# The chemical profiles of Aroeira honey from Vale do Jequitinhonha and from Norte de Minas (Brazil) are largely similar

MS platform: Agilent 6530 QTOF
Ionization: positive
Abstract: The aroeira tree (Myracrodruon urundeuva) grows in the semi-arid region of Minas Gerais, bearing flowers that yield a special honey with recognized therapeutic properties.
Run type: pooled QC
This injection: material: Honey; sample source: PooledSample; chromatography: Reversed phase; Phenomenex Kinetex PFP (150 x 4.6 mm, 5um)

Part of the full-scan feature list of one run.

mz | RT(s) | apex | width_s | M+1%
113.963 | 724 | 2.9e3 | 7 | -
145.955 | 724 | 2.6e3 | 6 | -
197.080 | 724 | 1.8e3 | 6 | -
101.965 | 724 | 1.7e3 | 5 | -
145.050 | 724 | 1.5e3 | 3 | -
367.166 | 724 | 2.2e3 | 5 | 24
100.933 | 724 | 1.9e3 | 4 | -
178.086 | 724 | 1.1e3 | 4 | -
185.115 | 725 | 4.2e3 | 6 | -
323.141 | 725 | 4.1e3 | 5 | -
131.930 | 725 | 3.9e3 | 5 | -
127.039 | 725 | 2.6e3 | 5 | -
140.962 | 725 | 2.2e3 | 6 | -
139.963 | 725 | 1.8e3 | 5 | -
356.136 | 725 | 1.7e3 | 5 | -
182.962 | 725 | 1.7e3 | 5 | -
158.997 | 725 | 1.6e3 | 7 | -
227.126 | 725 | 1.6e3 | 5 | -
155.106 | 725 | 1.4e3 | 4 | -
223.133 | 725 | 1.3e3 | 5 | -
133.928 | 725 | 1.2e3 | 5 | -
103.076 | 725 | 1.2e3 | 5 | -
123.099 | 725 | 1.4e3 | 5 | -
125.096 | 725 | 1.3e3 | 5 | -
266.072 | 725 | 1.2e3 | 5 | -
377.111 | 726 | 4.8e3 | 6 | 31
391.285 | 726 | 2.9e3 | 8 | 25
151.035 | 726 | 2.9e3 | 5 | -
142.963 | 726 | 2.5e3 | 5 | -
179.071 | 726 | 1.2e3 | 3 | -
325.106 | 726 | 1.2e3 | 4 | -
106.065 | 726 | 4.0e3 | 3 | -
158.154 | 726 | 2.4e3 | 5 | -
244.943 | 726 | 1.4e3 | 4 | -
161.535 | 727 | 3.0e3 | 5 | -
130.159 | 727 | 2.8e3 | 5 | -
112.006 | 727 | 2.0e3 | 6 | -
138.089 | 727 | 2.0e3 | 4 | -
241.944 | 727 | 1.7e3 | 5 | -
137.132 | 727 | 1.6e3 | 4 | -
